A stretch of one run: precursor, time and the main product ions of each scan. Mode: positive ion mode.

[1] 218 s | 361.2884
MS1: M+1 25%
[57.036, 5000]
[67.058, 7500]
[79.054, 7500]
[81.070, 10000]
[91.055, 10000]
[93.074, 10000]
[95.088, 5000]
[105.077, 5000]
[119.091, 5000]
[121.100, 7500]

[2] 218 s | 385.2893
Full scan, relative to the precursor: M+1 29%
[59.049, 5000]
[61.001, 5000]
[67.057, 5000]
[79.052, 10000]
[81.072, 10000]
[99.093, 5000]
[101.057, 5000]
[109.107, 5000]
[295.202, 10000]
[325.010, 10000]

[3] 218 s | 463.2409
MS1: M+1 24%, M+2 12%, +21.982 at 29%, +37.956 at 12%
[59.062, 1099]
[64.999, 1099]
[74.045, 1099]
[86.098, 10000]
[177.096, 2198]
[184.080, 2198]
[185.128, 2198]
[272.173, 2198]
[287.156, 3298]
[342.035, 3298]

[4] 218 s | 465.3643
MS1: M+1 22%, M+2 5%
[50.075, 426]
[71.074, 426]
[86.097, 852]
[98.992, 426]
[103.974, 426]
[104.110, 426]
[126.105, 426]
[184.078, 10000]
[248.949, 852]
[447.358, 1278]

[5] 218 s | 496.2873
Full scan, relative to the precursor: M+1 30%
[69.071, 329]
[81.071, 329]
[106.055, 329]
[109.106, 329]
[121.105, 329]
[184.082, 494]
[237.225, 494]
[311.269, 10000]
[324.263, 329]

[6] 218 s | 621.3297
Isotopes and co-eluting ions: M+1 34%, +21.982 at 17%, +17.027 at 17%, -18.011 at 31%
[67.059, 753]
[93.072, 753]
[97.104, 753]
[105.073, 753]
[155.016, 1129]
[203.190, 1129]
[283.030, 1505]
[311.267, 2759]
[361.285, 10000]
[621.330, 1873]

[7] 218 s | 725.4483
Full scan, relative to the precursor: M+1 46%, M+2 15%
[66.071, 1055]
[95.943, 1055]
[151.097, 1055]
[184.074, 4221]
[259.885, 1055]
[361.274, 3167]
[621.316, 2111]
[647.470, 5278]
[681.458, 3167]
[725.455, 10000]

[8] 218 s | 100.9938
[41.031, 8569]
[42.038, 8569]
[43.022, 10000]
[44.013, 8569]
[48.026, 8569]
[48.972, 8569]
[56.963, 10000]
[59.062, 10000]
[60.055, 10000]
[63.017, 10000]

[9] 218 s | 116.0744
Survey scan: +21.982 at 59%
[42.037, 2000]
[43.018, 2000]
[43.919, 1714]
[45.075, 1714]
[46.022, 2000]
[47.051, 1714]
[56.049, 2000]
[58.066, 3999]
[70.066, 10000]
[74.939, 2000]

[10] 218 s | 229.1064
[56.967, 561]
[74.935, 561]
[100.995, 561]
[146.066, 561]
[146.923, 841]
[183.093, 10000]
[185.105, 561]

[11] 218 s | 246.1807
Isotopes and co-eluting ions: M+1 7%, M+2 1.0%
[60.081, 327]
[85.031, 10000]

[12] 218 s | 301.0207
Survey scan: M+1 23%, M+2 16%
[60.081, 640]
[85.031, 10000]

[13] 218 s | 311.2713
[57.071, 5000]
[67.056, 5000]
[96.057, 10000]
[97.071, 5000]
[121.107, 5000]
[136.066, 5000]
[137.028, 5000]
[149.102, 10000]
[152.070, 5000]
[261.751, 10000]

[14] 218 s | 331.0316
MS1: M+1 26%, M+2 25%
[91.086, 1550]
[98.987, 10000]
[116.079, 1550]
[140.978, 3101]
[156.973, 1550]
[168.974, 3101]
[174.141, 1550]
[222.984, 3101]
[241.002, 4648]
[250.145, 3101]

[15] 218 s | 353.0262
[84.912, 3123]
[98.978, 1561]
[122.077, 4685]
[135.006, 6245]
[152.059, 3123]
[162.133, 3123]
[198.981, 7808]
[214.113, 10000]
[232.129, 3123]
[262.977, 3123]

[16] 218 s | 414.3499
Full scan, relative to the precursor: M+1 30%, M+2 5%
[73.956, 1300]
[84.084, 10000]
[101.111, 3901]
[129.107, 5200]
[130.091, 7769]
[147.114, 9658]
[187.116, 2600]
[204.141, 3901]
[232.122, 2600]
[414.353, 6504]

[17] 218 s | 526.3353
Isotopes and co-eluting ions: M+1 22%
[88.040, 3931]
[106.055, 2456]
[130.006, 983]
[155.013, 1965]
[173.026, 983]
[267.275, 983]
[341.316, 10000]
[354.320, 983]
[414.353, 983]
[421.291, 3169]

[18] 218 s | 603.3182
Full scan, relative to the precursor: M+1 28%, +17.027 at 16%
[105.083, 2000]
[118.853, 2000]
[127.148, 2000]
[155.014, 2000]
[179.112, 2000]
[269.229, 3999]
[287.244, 3999]
[341.310, 10000]
[354.328, 3999]
[421.276, 3999]

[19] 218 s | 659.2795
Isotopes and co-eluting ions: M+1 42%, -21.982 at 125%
[98.084, 2000]
[125.877, 2000]
[176.833, 2000]
[180.099, 2000]
[245.850, 2000]
[305.229, 2000]
[479.202, 10000]
[498.409, 3999]
[584.358, 3999]
[659.274, 10000]

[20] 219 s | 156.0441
[65.040, 989]
[82.055, 1484]
[83.066, 1979]
[91.056, 5771]
[93.049, 2852]
[102.058, 1484]
[110.075, 2473]
[117.061, 1484]
[118.070, 10000]
[119.075, 7598]

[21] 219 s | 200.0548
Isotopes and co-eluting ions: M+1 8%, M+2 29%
[91.056, 1115]
[98.978, 410]
[118.068, 5552]
[119.077, 6758]
[154.046, 10000]

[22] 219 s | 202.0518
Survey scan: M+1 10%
[91.056, 1149]
[118.068, 6870]
[119.077, 7793]
[143.011, 330]
[154.046, 1331]
[156.045, 10000]

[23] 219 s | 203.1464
[41.039, 710]
[69.070, 836]
[86.098, 8823]
[91.055, 1079]
[92.060, 2307]
[118.067, 4790]
[119.071, 8623]
[120.080, 9243]
[156.043, 6855]
[157.047, 10000]

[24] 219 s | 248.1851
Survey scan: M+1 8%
[58.075, 579]
[60.083, 579]
[85.031, 10000]
[86.033, 5488]
[87.036, 6216]
[92.060, 579]
[119.071, 869]
[120.080, 869]
[136.064, 869]
[157.054, 869]

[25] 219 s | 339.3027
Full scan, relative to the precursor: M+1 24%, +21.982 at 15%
[57.072, 3801]
[69.071, 10000]
[74.933, 7285]
[81.996, 3801]
[83.085, 4751]
[95.087, 3801]
[121.103, 3801]
[135.120, 5181]
[237.998, 9976]
[256.979, 3801]

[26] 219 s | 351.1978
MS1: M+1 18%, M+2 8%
[122.077, 2695]
[126.048, 546]
[152.057, 683]
[156.052, 1366]
[170.068, 410]
[212.120, 10000]
[230.131, 4714]

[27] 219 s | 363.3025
[55.056, 1765]
[95.088, 3530]
[126.037, 3530]
[156.052, 3530]
[200.978, 3530]
[212.114, 10000]
[230.135, 7061]
[250.986, 3530]
[258.010, 3530]
[352.970, 3530]

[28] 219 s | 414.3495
[61.067, 2500]
[84.081, 10000]
[129.113, 5000]
[130.090, 7500]
[147.119, 10000]
[159.095, 2500]
[170.884, 2500]
[204.143, 5000]
[268.236, 5000]
[414.353, 10000]

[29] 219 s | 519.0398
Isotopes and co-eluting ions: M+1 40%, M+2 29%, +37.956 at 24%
[45.908, 1329]
[51.975, 1329]
[122.994, 1329]
[129.105, 2659]
[288.257, 1329]
[296.948, 1329]
[368.976, 2659]
[429.004, 2659]
[437.050, 5317]
[459.010, 10000]

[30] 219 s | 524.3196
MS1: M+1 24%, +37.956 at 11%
[60.047, 370]
[88.042, 1454]
[95.090, 370]
[97.101, 370]
[106.053, 925]
[155.016, 1110]
[173.024, 555]
[265.261, 925]
[339.301, 10000]
[352.297, 740]

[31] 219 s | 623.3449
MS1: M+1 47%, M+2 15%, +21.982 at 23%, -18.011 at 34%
[59.084, 1567]
[73.068, 1567]
[119.132, 1567]
[133.867, 1567]
[155.007, 1567]
[170.844, 1567]
[218.925, 1567]
[339.298, 10000]
[363.302, 8657]
[474.981, 3135]

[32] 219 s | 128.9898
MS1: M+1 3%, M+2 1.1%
[40.063, 2979]
[56.052, 4468]
[56.966, 8687]
[59.064, 1489]
[68.054, 1489]
[70.065, 1489]
[75.083, 1489]
[82.051, 2979]
[83.066, 2979]
[84.082, 10000]

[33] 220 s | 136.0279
[51.011, 325]
[55.029, 325]
[65.014, 650]
[67.027, 812]
[82.042, 325]
[91.056, 325]
[92.027, 3323]
[94.041, 1566]
[109.053, 487]
[119.038, 10000]

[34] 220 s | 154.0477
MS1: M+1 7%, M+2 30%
[91.056, 6089]
[102.048, 641]
[104.054, 762]
[117.061, 1136]
[118.068, 10000]
[119.077, 9463]

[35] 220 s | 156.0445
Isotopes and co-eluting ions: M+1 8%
[83.062, 881]
[91.055, 3755]
[93.048, 353]
[104.055, 441]
[110.075, 1152]
[117.063, 881]
[118.068, 10000]
[119.075, 9229]

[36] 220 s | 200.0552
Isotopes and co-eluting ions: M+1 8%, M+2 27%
[91.056, 1003]
[118.068, 6060]
[119.077, 7666]
[154.046, 10000]

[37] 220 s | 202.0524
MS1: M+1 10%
[91.056, 1181]
[118.068, 6792]
[119.077, 8091]
[154.048, 1350]
[156.045, 10000]

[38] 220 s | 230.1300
[56.969, 2546]
[91.056, 889]
[98.975, 4788]
[100.996, 1991]
[117.066, 348]
[118.070, 5391]
[119.075, 7358]
[128.988, 1674]
[139.016, 464]
[156.045, 10000]

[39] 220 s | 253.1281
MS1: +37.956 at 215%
[56.965, 406]
[100.996, 626]
[103.057, 828]
[120.085, 10000]
[128.990, 459]

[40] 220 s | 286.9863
[70.061, 765]
[72.080, 765]
[93.070, 765]
[98.977, 1530]
[120.082, 10000]
[128.992, 2295]
[154.937, 3826]
[172.950, 2295]
[198.965, 3059]
[214.959, 6357]

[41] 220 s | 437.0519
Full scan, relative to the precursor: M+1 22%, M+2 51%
[74.933, 909]
[154.041, 909]
[172.014, 909]
[192.000, 909]
[194.013, 909]
[210.007, 909]
[238.002, 10000]
[317.003, 1364]
[395.998, 1818]
[437.047, 2922]

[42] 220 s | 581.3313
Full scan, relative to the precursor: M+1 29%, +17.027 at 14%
[65.068, 1246]
[81.036, 1246]
[103.104, 1246]
[155.013, 3738]
[238.007, 3738]
[247.244, 2493]
[265.264, 2493]
[339.306, 10000]
[396.378, 2493]
[427.318, 3738]

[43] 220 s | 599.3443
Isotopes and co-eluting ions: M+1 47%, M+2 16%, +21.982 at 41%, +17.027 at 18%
[135.118, 424]
[155.016, 424]
[265.261, 637]
[339.301, 10000]

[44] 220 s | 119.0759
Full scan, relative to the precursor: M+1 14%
[41.042, 3333]
[43.998, 3333]
[51.924, 3333]
[54.034, 6667]
[59.051, 10000]
[60.922, 3333]
[61.942, 3333]
[65.041, 3333]
[91.057, 6667]
[104.057, 6667]

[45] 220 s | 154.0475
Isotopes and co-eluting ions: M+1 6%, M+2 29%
[65.041, 346]
[91.058, 6099]
[102.047, 646]
[104.050, 514]
[117.058, 1079]
[118.068, 10000]
[119.077, 9639]

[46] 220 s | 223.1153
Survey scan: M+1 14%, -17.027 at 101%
[91.059, 994]
[98.978, 4482]
[99.985, 1658]
[103.057, 4602]
[118.067, 5542]
[119.075, 2920]
[120.082, 10000]
[131.053, 1326]
[149.026, 1658]
[177.106, 1658]

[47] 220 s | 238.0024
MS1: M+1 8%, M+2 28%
[74.932, 10000]
[81.998, 2800]
[87.045, 2800]
[93.072, 2800]
[96.999, 2800]
[99.982, 2800]
[119.055, 2800]
[120.085, 4199]
[125.075, 2800]
[138.027, 2800]

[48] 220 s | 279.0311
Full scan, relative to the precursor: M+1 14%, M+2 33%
[57.070, 1097]
[74.932, 1157]
[147.963, 366]
[149.028, 10000]
[201.053, 1558]

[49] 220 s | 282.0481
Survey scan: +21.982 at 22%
[74.932, 5059]
[81.998, 2529]
[82.998, 2529]
[98.977, 2529]
[136.068, 5059]
[149.026, 9487]
[150.973, 10000]
[154.050, 3796]
[168.981, 5059]
[236.043, 5059]

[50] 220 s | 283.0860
[100.024, 963]
[136.066, 10000]
[140.079, 352]
[150.058, 804]
[177.072, 416]
[182.030, 320]
[184.050, 511]

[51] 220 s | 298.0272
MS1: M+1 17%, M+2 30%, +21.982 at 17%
[74.933, 10000]
[81.998, 6162]
[98.978, 6885]
[136.066, 5547]
[172.013, 1362]
[191.994, 8291]
[210.008, 2271]
[223.988, 2271]
[238.003, 3438]
[256.984, 1816]

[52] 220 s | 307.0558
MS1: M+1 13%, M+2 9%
[56.967, 6665]
[74.932, 6665]
[98.977, 10000]
[123.054, 3333]
[128.990, 6665]
[135.004, 3333]
[156.921, 3333]
[157.076, 3333]
[159.033, 6665]
[175.004, 6665]

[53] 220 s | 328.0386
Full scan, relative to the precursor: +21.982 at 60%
[60.058, 2413]
[74.933, 3218]
[81.999, 2413]
[180.071, 3218]
[191.998, 3218]
[198.970, 3218]
[214.965, 9331]
[215.149, 4023]
[238.009, 10000]
[286.988, 3218]

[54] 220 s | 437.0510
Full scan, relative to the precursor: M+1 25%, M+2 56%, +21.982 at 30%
[74.932, 832]
[81.998, 832]
[146.063, 832]
[172.007, 832]
[191.994, 1664]
[201.148, 832]
[238.003, 10000]
[256.017, 1248]
[419.036, 1664]
[437.053, 2971]

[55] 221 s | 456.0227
[74.100, 1273]
[238.005, 3818]
[239.960, 2546]
[256.978, 2546]
[257.961, 2546]
[290.175, 3818]
[337.993, 2546]
[365.986, 10000]
[383.982, 2546]
[456.026, 6362]

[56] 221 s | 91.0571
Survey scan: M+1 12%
[47.018, 4285]
[47.934, 4285]
[49.026, 4285]
[53.077, 4285]
[60.078, 4285]
[63.934, 4285]
[65.040, 10000]
[66.947, 4285]
[69.982, 4285]
[91.058, 10000]

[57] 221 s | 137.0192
[55.029, 4158]
[67.030, 2079]
[75.023, 3118]
[82.040, 3118]
[92.026, 3118]
[94.043, 4158]
[102.047, 2079]
[110.036, 6362]
[119.039, 10000]
[120.044, 3118]

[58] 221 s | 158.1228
[42.034, 1104]
[58.067, 3745]
[70.066, 2207]
[72.082, 1655]
[84.080, 1655]
[86.102, 2207]
[98.097, 2759]
[98.976, 2207]
[102.056, 9292]
[158.120, 10000]

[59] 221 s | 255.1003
[56.967, 5000]
[71.076, 5000]
[81.043, 5000]
[82.017, 5000]
[85.017, 10000]
[113.013, 10000]
[122.074, 10000]
[123.079, 10000]
[136.033, 10000]
[158.124, 10000]

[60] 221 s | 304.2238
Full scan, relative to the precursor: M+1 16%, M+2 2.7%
[60.081, 1028]
[85.030, 10000]
[97.108, 303]
[103.042, 648]
[125.098, 795]
[144.106, 303]
[145.057, 657]
[304.224, 652]

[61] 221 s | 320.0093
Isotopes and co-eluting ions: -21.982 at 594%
[56.965, 1428]
[72.082, 1904]
[74.933, 8354]
[82.000, 3867]
[85.030, 1904]
[172.013, 3118]
[174.022, 1428]
[191.992, 4751]
[210.006, 3096]
[238.001, 10000]

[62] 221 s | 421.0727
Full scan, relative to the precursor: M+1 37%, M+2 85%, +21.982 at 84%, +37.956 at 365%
[45.004, 3333]
[74.931, 6665]
[86.072, 3333]
[117.134, 3333]
[119.060, 3333]
[222.020, 6665]
[228.994, 6665]
[238.001, 10000]
[331.027, 6665]
[376.271, 6665]

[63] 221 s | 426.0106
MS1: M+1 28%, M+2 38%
[42.904, 2000]
[136.864, 2000]
[181.057, 2000]
[184.078, 2000]
[198.960, 2000]
[211.951, 2000]
[239.958, 3999]
[300.987, 3999]
[335.968, 7998]
[353.990, 10000]

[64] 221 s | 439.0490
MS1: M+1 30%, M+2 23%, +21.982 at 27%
[43.957, 1254]
[74.936, 1254]
[76.931, 2507]
[172.013, 2507]
[211.146, 2507]
[229.162, 2507]
[237.998, 6270]
[240.002, 10000]
[353.988, 2507]
[397.998, 2507]

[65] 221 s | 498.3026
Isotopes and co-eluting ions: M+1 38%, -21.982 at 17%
[60.046, 673]
[88.046, 3364]
[98.973, 673]
[155.016, 1346]
[239.253, 1346]
[313.289, 10000]
[345.130, 1346]
[393.260, 2693]
[438.056, 1346]
[457.017, 2019]

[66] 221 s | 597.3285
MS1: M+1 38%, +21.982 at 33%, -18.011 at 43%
[153.979, 1132]
[155.013, 1132]
[190.008, 1132]
[221.237, 1132]
[263.197, 1132]
[301.726, 1132]
[313.296, 2264]
[330.705, 1132]
[337.298, 10000]
[519.048, 2264]

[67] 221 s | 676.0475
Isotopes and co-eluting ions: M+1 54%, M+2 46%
[48.967, 5000]
[55.939, 5000]
[82.010, 5000]
[117.873, 10000]
[157.167, 5000]
[184.078, 5000]
[263.254, 10000]
[416.715, 10000]
[582.176, 10000]
[586.001, 10000]

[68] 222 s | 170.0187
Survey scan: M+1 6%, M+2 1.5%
[56.967, 10000]
[68.056, 334]
[70.067, 334]
[83.060, 334]
[92.053, 334]
[100.996, 836]
[124.096, 334]
[134.065, 334]

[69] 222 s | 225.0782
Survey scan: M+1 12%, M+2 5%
[56.967, 395]
[82.066, 395]
[82.998, 1194]
[101.012, 543]
[101.952, 783]
[111.009, 500]
[124.027, 395]
[153.050, 2520]
[179.071, 316]
[225.079, 10000]

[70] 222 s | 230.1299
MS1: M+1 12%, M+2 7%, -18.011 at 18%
[41.944, 305]
[56.967, 6831]
[98.978, 10000]
[100.992, 8662]
[110.976, 916]
[128.992, 4036]
[153.057, 611]
[157.058, 611]
[184.105, 611]
[225.074, 1985]

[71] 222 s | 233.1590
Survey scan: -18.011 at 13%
[40.948, 608]
[57.057, 608]
[74.061, 1216]
[82.999, 1216]
[86.099, 10000]
[86.990, 608]
[98.975, 1824]
[100.996, 1216]
[128.985, 1216]
[132.086, 1216]

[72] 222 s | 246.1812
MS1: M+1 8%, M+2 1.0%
[85.031, 10000]

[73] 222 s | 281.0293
[85.031, 10000]
[187.103, 322]

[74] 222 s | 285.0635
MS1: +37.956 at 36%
[65.894, 2500]
[77.014, 2500]
[81.996, 2500]
[123.046, 2500]
[136.061, 10000]
[137.069, 10000]
[138.067, 2500]
[152.077, 5000]
[184.028, 5000]
[268.098, 5000]

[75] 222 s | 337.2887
[56.969, 3333]
[59.063, 3333]
[67.057, 3333]
[81.075, 6665]
[95.090, 6665]
[154.092, 10000]
[182.087, 10000]
[210.984, 6665]
[229.005, 6665]
[238.007, 6665]

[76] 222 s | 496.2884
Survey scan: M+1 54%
[88.044, 1375]
[94.951, 687]
[95.087, 687]
[97.102, 687]
[106.049, 687]
[111.122, 1375]
[122.081, 687]
[200.049, 1375]
[237.231, 1375]
[311.272, 10000]

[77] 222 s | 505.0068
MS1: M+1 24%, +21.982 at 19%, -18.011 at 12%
[84.973, 2009]
[211.109, 2009]
[266.249, 2009]
[279.779, 2009]
[311.267, 8037]
[342.953, 2009]
[354.950, 8037]
[372.952, 4019]
[384.954, 8037]
[444.983, 10000]

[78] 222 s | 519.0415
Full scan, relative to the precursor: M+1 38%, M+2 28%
[48.928, 1428]
[59.947, 1428]
[77.047, 1428]
[85.115, 1428]
[137.109, 1428]
[150.038, 1428]
[368.979, 7144]
[429.007, 2856]
[444.983, 2856]
[459.022, 10000]

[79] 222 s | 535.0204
[55.036, 649]
[71.982, 649]
[106.050, 649]
[124.157, 649]
[384.970, 3245]
[402.984, 1299]
[444.983, 1947]
[474.994, 10000]
[519.278, 1299]
[535.020, 2598]

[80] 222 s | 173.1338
[42.037, 3618]
[43.057, 1070]
[44.053, 1605]
[69.072, 2140]
[71.067, 1605]
[73.067, 1605]
[83.002, 1070]
[86.097, 10000]
[118.070, 1605]
[127.128, 1605]

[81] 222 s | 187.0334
[55.058, 1387]
[56.968, 10000]
[71.065, 1387]
[81.048, 1387]
[85.031, 6929]
[86.101, 4158]
[88.023, 2773]
[98.014, 1387]
[100.995, 1387]
[127.025, 2773]

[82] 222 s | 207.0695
[40.949, 5000]
[56.966, 5000]
[83.002, 10000]
[84.001, 10000]
[94.063, 5000]
[96.071, 5000]
[98.980, 5000]
[106.069, 10000]
[120.056, 10000]
[133.094, 10000]

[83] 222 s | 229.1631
[44.051, 2321]
[70.068, 4641]
[74.939, 2321]
[86.096, 10000]
[100.988, 2321]
[116.073, 5801]
[130.089, 3481]
[146.923, 3481]
[183.093, 4641]
[211.149, 3481]

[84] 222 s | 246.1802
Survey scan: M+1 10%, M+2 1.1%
[85.031, 10000]

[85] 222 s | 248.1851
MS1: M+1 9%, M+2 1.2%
[57.071, 348]
[60.081, 360]
[85.032, 10000]
[86.034, 966]
[87.036, 1091]

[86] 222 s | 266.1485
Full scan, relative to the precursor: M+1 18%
[85.031, 10000]
[105.037, 685]
[136.066, 388]

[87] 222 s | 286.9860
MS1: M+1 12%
[85.028, 10000]
[105.036, 2249]
[123.049, 1124]
[134.034, 1124]
[136.061, 1124]
[154.934, 3762]
[196.945, 1687]
[198.965, 6196]
[214.963, 4458]
[226.953, 1124]

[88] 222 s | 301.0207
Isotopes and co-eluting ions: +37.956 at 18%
[59.062, 2500]
[61.036, 2500]
[81.065, 2500]
[138.957, 5000]
[150.969, 7500]
[156.846, 5000]
[182.989, 10000]
[210.990, 7500]
[214.963, 7500]
[222.996, 5000]

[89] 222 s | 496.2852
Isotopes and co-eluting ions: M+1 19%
[71.087, 966]
[81.072, 1931]
[88.039, 1931]
[93.121, 966]
[98.980, 966]
[184.080, 1931]
[219.220, 1931]
[237.229, 1931]
[311.272, 10000]
[324.268, 1931]

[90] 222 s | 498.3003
[57.991, 782]
[88.040, 2346]
[106.055, 1564]
[155.021, 1564]
[239.238, 2346]
[311.276, 2346]
[313.281, 10000]
[360.420, 1564]
[393.265, 1564]
[457.022, 2346]

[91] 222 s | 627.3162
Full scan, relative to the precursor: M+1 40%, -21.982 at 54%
[81.072, 3333]
[155.009, 3333]
[173.020, 3333]
[183.131, 3333]
[288.110, 3333]
[293.227, 6665]
[311.239, 3333]
[313.293, 6665]
[317.073, 3333]
[367.323, 10000]

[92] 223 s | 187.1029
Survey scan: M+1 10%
[55.057, 2500]
[56.966, 10000]
[57.070, 5000]
[70.066, 2500]
[81.057, 2500]
[85.031, 10000]
[88.022, 5000]
[92.026, 5000]
[94.065, 2500]
[150.078, 7500]

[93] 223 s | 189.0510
[54.985, 1414]
[56.967, 2827]
[58.949, 707]
[71.953, 2122]
[74.062, 707]
[84.084, 2122]
[86.101, 707]
[98.977, 10000]
[106.969, 4797]
[155.062, 1414]

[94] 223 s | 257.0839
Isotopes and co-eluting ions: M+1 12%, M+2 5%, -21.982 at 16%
[62.958, 483]
[83.941, 483]
[91.055, 483]
[96.999, 966]
[98.978, 10000]
[106.970, 483]
[112.926, 966]
[118.068, 966]
[154.936, 966]
[156.958, 1448]

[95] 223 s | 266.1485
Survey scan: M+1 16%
[85.031, 10000]
[105.037, 788]
[134.036, 892]
[136.066, 518]
[207.071, 356]

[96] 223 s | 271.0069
[56.965, 2661]
[85.031, 3074]
[100.991, 7764]
[128.990, 10000]
[134.065, 4185]
[152.075, 5688]
[175.092, 1223]
[176.096, 1223]
[198.982, 2450]
[219.083, 1409]

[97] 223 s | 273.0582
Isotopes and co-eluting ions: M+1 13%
[46.064, 3333]
[56.968, 10000]
[60.983, 3333]
[100.999, 6665]
[128.993, 10000]
[134.065, 6665]
[152.079, 6665]
[175.088, 6665]
[219.083, 6665]
[239.106, 6665]

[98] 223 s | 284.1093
[71.015, 450]
[136.065, 10000]
[137.071, 1635]
[150.059, 450]
[228.969, 450]

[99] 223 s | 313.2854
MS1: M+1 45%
[41.039, 6665]
[43.054, 3333]
[45.042, 3333]
[57.071, 10000]
[69.071, 6665]
[91.059, 6665]
[95.089, 6665]
[97.107, 10000]
[136.066, 6665]
[137.063, 6665]

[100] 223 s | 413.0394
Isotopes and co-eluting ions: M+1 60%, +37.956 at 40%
[60.058, 2000]
[82.968, 2000]
[120.087, 3999]
[183.157, 2000]
[250.982, 3999]
[267.142, 6001]
[280.984, 3999]
[323.007, 10000]
[353.010, 3999]
[361.110, 3999]

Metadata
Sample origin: Homo sapiens
Mass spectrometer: ABI Sciex 6600 TripleTOF
Sample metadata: material: breast cancer cells; genotype: YEATS8 knockdown; strain: MCF-7; sample source: MCF-7 cell; chromatography: Reversed phase; ACQUITY UPLC BEH Amide (100 x 2.1mm,1.7um)
Data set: Untargeted metabolomic profile in control and YEATS4 knockdown MCF-7 cells
